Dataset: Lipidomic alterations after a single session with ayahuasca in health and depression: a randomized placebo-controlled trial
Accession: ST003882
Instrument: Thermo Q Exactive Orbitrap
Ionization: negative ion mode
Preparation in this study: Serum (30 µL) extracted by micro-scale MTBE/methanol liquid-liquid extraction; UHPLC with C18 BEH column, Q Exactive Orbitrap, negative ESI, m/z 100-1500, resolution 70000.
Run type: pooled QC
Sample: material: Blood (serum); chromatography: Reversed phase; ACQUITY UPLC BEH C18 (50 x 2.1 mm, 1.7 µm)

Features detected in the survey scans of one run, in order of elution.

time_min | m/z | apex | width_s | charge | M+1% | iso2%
0.07 | 200.174 | 1.1e5 | 8 | - | - | -
0.07 | 215.165 | 7.9e4 | 7 | - | - | -
0.08 | 208.854 | 1.3e5 | 21 | - | - | -
0.08 | 233.030 | 9.3e4 | 17 | - | - | -
0.08 | 211.938 | 7.1e4 | 4 | - | - | -
0.10 | 225.113 | 8.4e4 | 17 | - | - | -
0.12 | 213.113 | 1.2e5 | 9 | - | - | -
0.14 | 208.924 | 2.8e5 | 10 | - | - | -
0.14 | 126.996 | 9.1e4 | 17 | - | - | -
0.14 | 118.041 | 8.6e4 | 9 | - | - | -
0.14 | 275.114 | 8.4e4 | 9 | - | - | -
0.14 | 309.173 | 6.9e4 | 9 | - | - | -
0.14 | 199.061 | 6.7e4 | 9 | - | - | -
0.15 | 330.841 | 1.4e5 | 5 | - | - | -
0.15 | 579.535 | 1.3e5 | 4 | - | - | -
0.15 | 297.280 | 1.2e5 | 8 | - | - | -
0.15 | 210.921 | 1.2e5 | 12 | - | - | -
0.15 | 549.095 | 8.8e4 | 12 | - | - | -
0.15 | 153.056 | 7.0e4 | 7 | - | - | -
0.15 | 289.916 | 7.0e4 | 5 | - | - | -
0.15 | 213.964 | 6.7e4 | 7 | - | - | -
0.17 | 330.892 | 3.2e5 | 6 | - | - | -
0.17 | 163.025 | 2.1e5 | 11 | - | - | -
0.17 | 299.956 | 1.6e5 | 4 | - | - | -
0.17 | 205.035 | 1.2e5 | 17 | - | - | -
0.17 | 455.911 | 1.1e5 | 11 | - | - | -
0.17 | 235.046 | 9.8e4 | 8 | - | - | -
0.17 | 217.035 | 9.0e4 | 6 | - | - | -
0.17 | 377.003 | 6.9e4 | 6 | - | - | -
0.17 | 317.124 | 6.7e4 | 11 | - | - | -
0.18 | 340.930 | 4.2e5 | 4 | - | - | -
0.18 | 174.937 | 2.6e5 | 8 | - | - | -
0.18 | 418.907 | 2.4e5 | 6 | - | - | -
0.18 | 346.923 | 1.9e5 | 8 | - | - | -
0.18 | 504.857 | 1.7e5 | 6 | - | - | -
0.18 | 262.953 | 1.6e5 | 3 | - | - | -
0.18 | 252.924 | 1.4e5 | 12 | - | - | -
0.18 | 268.946 | 1.1e5 | 8 | - | - | -
0.18 | 339.327 | 7.7e4 | 6 | - | - | -
0.18 | 226.987 | 7.0e4 | 5 | - | - | -
0.18 | 387.202 | 6.9e4 | 12 | - | - | -
0.19 | 125.900 | 2.6e5 | 5 | - | - | -
0.19 | 216.909 | 2.3e5 | 7 | - | - | -
0.19 | 577.127 | 2.0e5 | 12 | - | - | -
0.19 | 221.800 | 1.2e5 | 35 | - | - | -
0.19 | 465.431 | 1.1e5 | 4 | - | - | -
0.19 | 115.004 | 8.6e4 | 12 | - | - | -
0.19 | 171.020 | 8.2e4 | 5 | - | - | -
0.19 | 272.922 | 8.1e4 | 9 | - | - | -
0.20 | 412.840 | 1.5e5 | 6 | - | - | -
0.20 | 199.007 | 1.0e5 | 10 | - | - | -
0.20 | 261.098 | 9.6e4 | 27 | - | - | -
0.20 | 187.025 | 8.2e4 | 8 | - | - | -
0.21 | 191.020 | 2.1e5 | 9 | - | - | -
0.21 | 127.897 | 1.3e5 | 12 | - | - | -
0.21 | 122.033 | 9.5e4 | 32 | - | - | -
0.21 | 116.934 | 9.5e4 | 22 | - | - | -
0.21 | 287.114 | 9.0e4 | 9 | - | - | -
0.21 | 312.890 | 7.8e4 | 4 | - | - | -
0.21 | 139.040 | 6.8e4 | 7 | - | - | -
0.22 | 334.863 | 1.1e5 | 19 | - | - | -
0.22 | 143.035 | 1.1e5 | 15 | - | - | -
0.22 | 290.169 | 8.6e4 | 10 | - | - | -
0.24 | 311.296 | 9.7e4 | 13 | - | - | -
0.25 | 195.906 | 2.7e5 | 12 | - | - | -
0.25 | 214.833 | 2.1e5 | 11 | - | - | -
0.25 | 254.949 | 9.0e4 | 19 | - | - | -
0.25 | 401.218 | 8.7e4 | 31 | - | - | -
0.25 | 371.171 | 8.7e4 | 15 | - | - | -
0.25 | 312.731 | 7.6e4 | 7 | - | - | -
0.25 | 249.150 | 7.0e4 | 5 | - | - | -
0.26 | 116.929 | 3.5e5 | 19 | - | - | -
0.26 | 114.936 | 2.1e5 | 19 | - | - | -
0.26 | 286.925 | 1.5e5 | 14 | - | - | -
0.26 | 273.883 | 1.1e5 | 8 | - | - | -
0.26 | 357.192 | 7.5e4 | 12 | - | - | -
0.26 | 389.181 | 6.8e4 | 12 | - | - | -
0.27 | 172.950 | 1.1e5 | 15 | - | - | -
0.27 | 294.896 | 9.5e4 | 27 | - | - | -
0.28 | 272.883 | 3.8e5 | 22 | - | - | -
0.28 | 192.911 | 1.1e5 | 13 | - | - | -
0.28 | 209.016 | 1.0e5 | 11 | - | - | -
0.28 | 199.053 | 8.2e4 | 41 | - | - | -
0.30 | 125.900 | 2.3e5 | 10 | - | - | -
0.30 | 250.935 | 9.1e4 | 19 | - | - | -
0.30 | 203.092 | 8.5e4 | 13 | - | - | -
0.30 | 574.803 | 7.8e4 | 11 | - | - | -
0.31 | 165.041 | 1.0e5 | 30 | - | - | -
0.31 | 375.202 | 7.8e4 | 9 | - | - | -
0.32 | 134.895 | 3.2e5 | 15 | - | - | -
0.32 | 212.835 | 1.6e5 | 26 | - | - | -
0.32 | 598.821 | 1.5e5 | 17 | - | - | -
0.32 | 316.886 | 8.8e4 | 16 | - | - | -
0.32 | 417.322 | 8.7e4 | 14 | - | - | -
0.32 | 286.782 | 8.4e4 | 12 | - | - | -
0.33 | 425.856 | 1.8e5 | 17 | - | - | -
0.33 | 225.796 | 1.4e5 | 19 | - | - | -
0.33 | 350.860 | 1.2e5 | 17 | - | - | -
0.33 | 145.087 | 9.4e4 | 13 | - | - | -
0.33 | 255.124 | 7.1e4 | 11 | - | - | -
0.35 | 445.863 | 2.4e5 | 19 | - | - | -
0.36 | 272.895 | 9.3e4 | 11 | - | - | -
0.36 | 375.166 | 8.8e4 | 25 | - | - | -
0.36 | 215.165 | 7.5e4 | 11 | - | - | -
0.37 | 426.853 | 3.3e5 | 17 | - | - | -
0.37 | 275.971 | 1.4e5 | 27 | - | - | -
0.37 | 410.817 | 8.4e4 | 12 | - | - | -
0.38 | 125.900 | 2.0e5 | 8 | - | - | -
0.38 | 492.848 | 1.9e5 | 17 | - | - | -
0.38 | 490.801 | 1.6e5 | 21 | - | - | -
0.38 | 285.134 | 8.9e4 | 6 | - | - | -
0.38 | 472.842 | 7.8e4 | 17 | - | - | -
0.39 | 408.933 | 1.9e5 | 17 | - | - | -
0.39 | 610.789 | 1.4e5 | 26 | - | - | -
0.39 | 504.830 | 1.3e5 | 16 | - | - | -
0.39 | 600.818 | 1.0e5 | 14 | - | - | -
0.39 | 213.077 | 8.4e4 | 18 | - | - | -
0.39 | 137.061 | 7.8e4 | 6 | - | - | -
0.39 | 149.061 | 6.8e4 | 6 | - | - | -
0.40 | 406.936 | 3.5e5 | 22 | - | - | -
0.40 | 502.833 | 2.1e5 | 12 | - | - | -
0.40 | 568.828 | 1.3e5 | 16 | - | - | -
0.40 | 431.991 | 1.0e5 | 7 | - | - | -
0.40 | 353.857 | 9.6e4 | 20 | - | - | -
0.40 | 388.879 | 9.6e4 | 18 | - | - | -
0.40 | 168.030 | 9.4e4 | 29 | - | - | -
0.40 | 503.030 | 9.3e4 | 12 | - | - | -
0.40 | 484.913 | 9.2e4 | 12 | - | - | -
0.40 | 310.956 | 8.9e4 | 19 | - | - | -
0.42 | 550.769 | 4.3e5 | 22 | - | - | -
0.42 | 490.851 | 3.6e5 | 17 | 1 | 35 | -
0.42 | 358.951 | 2.8e5 | 23 | - | - | -
0.42 | 413.873 | 2.8e5 | 17 | - | - | -
0.42 | 552.766 | 1.7e5 | 22 | - | - | -
0.42 | 394.863 | 1.4e5 | 19 | - | - | -
0.42 | 259.155 | 9.0e4 | 4 | - | - | -
0.42 | 147.946 | 7.4e4 | 4 | - | - | -
0.43 | 766.690 | 1.4e5 | 20 | - | - | -
0.43 | 573.805 | 8.5e4 | 23 | - | - | -
0.43 | 377.003 | 8.3e4 | 25 | - | - | -
0.43 | 511.809 | 8.1e4 | 17 | - | - | -
0.43 | 414.821 | 8.0e4 | 14 | - | - | -
0.43 | 331.956 | 7.8e4 | 3 | - | - | -
0.44 | 431.835 | 3.9e5 | 23 | - | - | -
0.44 | 329.958 | 1.8e5 | 19 | - | - | -
0.44 | 503.834 | 7.3e4 | 10 | - | - | -
0.44 | 131.035 | 6.8e4 | 8 | - | - | -
0.44 | 504.857 | 6.7e4 | 5 | - | - | -
0.45 | 360.949 | 1.5e5 | 24 | - | - | -
0.45 | 689.713 | 1.1e5 | 20 | - | - | -
0.45 | 273.883 | 8.7e4 | 8 | - | - | -
0.45 | 251.148 | 8.0e4 | 6 | - | - | -
0.45 | 310.948 | 7.7e4 | 11 | - | - | -
0.47 | 352.857 | 3.5e5 | 19 | - | - | -
0.47 | 275.026 | 2.9e5 | 43 | - | - | -
0.47 | 376.944 | 2.3e5 | 17 | - | - | -
0.47 | 551.768 | 2.1e5 | 20 | - | - | -
0.47 | 688.713 | 1.6e5 | 20 | - | - | -
0.47 | 218.963 | 1.1e5 | 28 | - | - | -
0.47 | 350.872 | 9.8e4 | 20 | - | - | -
0.47 | 187.134 | 9.3e4 | 30 | - | - | -
0.47 | 632.771 | 9.2e4 | 20 | - | - | -
0.47 | 808.645 | 9.1e4 | 7 | - | - | -
0.47 | 431.228 | 8.3e4 | 19 | - | - | -
0.47 | 289.129 | 7.3e4 | 5 | - | - | -
0.47 | 491.801 | 7.2e4 | 9 | - | - | -
0.47 | 357.192 | 7.1e4 | 6 | - | - | -
0.48 | 628.746 | 3.9e5 | 20 | 1 | 49 | -
0.48 | 236.953 | 3.2e5 | 23 | 1 | 21 | -
0.48 | 412.824 | 3.1e5 | 22 | 1 | 34 | -
0.48 | 237.950 | 2.6e5 | 22 | - | - | -
0.48 | 378.941 | 1.1e5 | 11 | - | - | -
0.48 | 427.853 | 7.7e4 | 5 | - | - | -
0.48 | 415.233 | 7.6e4 | 18 | - | - | -
0.48 | 478.975 | 7.2e4 | 10 | - | - | -
0.49 | 547.863 | 3.2e5 | 12 | 1 | 31 | -
0.49 | 550.859 | 1.3e5 | 24 | - | - | -
0.49 | 172.950 | 1.1e5 | 20 | - | - | -
0.49 | 296.920 | 1.1e5 | 19 | - | - | -
0.49 | 407.936 | 1.1e5 | 15 | - | - | -
0.49 | 283.191 | 9.0e4 | 28 | - | - | -
0.49 | 453.872 | 8.4e4 | 13 | - | - | -
0.49 | 297.917 | 7.5e4 | 9 | - | - | -
0.50 | 233.978 | 1.8e5 | 31 | - | - | -
0.50 | 529.852 | 1.2e5 | 12 | - | - | -
0.50 | 452.072 | 9.7e4 | 18 | - | - | -
0.50 | 175.954 | 7.7e4 | 17 | - | - | -
0.50 | 301.165 | 7.6e4 | 14 | - | - | -
0.51 | 451.875 | 2.6e5 | 15 | - | - | -
0.51 | 230.935 | 1.8e5 | 15 | - | - | -
0.51 | 436.928 | 7.6e4 | 9 | - | - | -
0.51 | 227.092 | 6.8e4 | 13 | - | - | -
0.53 | 312.906 | 9.6e4 | 4 | - | - | -
0.53 | 574.803 | 8.2e4 | 14 | - | - | -
0.54 | 188.897 | 2.9e5 | 18 | - | - | -
0.55 | 190.895 | 2.1e5 | 18 | - | - | -
0.55 | 375.894 | 1.9e5 | 24 | - | - | -
0.55 | 452.873 | 1.2e5 | 23 | - | - | -
0.55 | 470.828 | 9.3e4 | 25 | - | - | -
0.55 | 118.041 | 7.2e4 | 11 | - | - | -
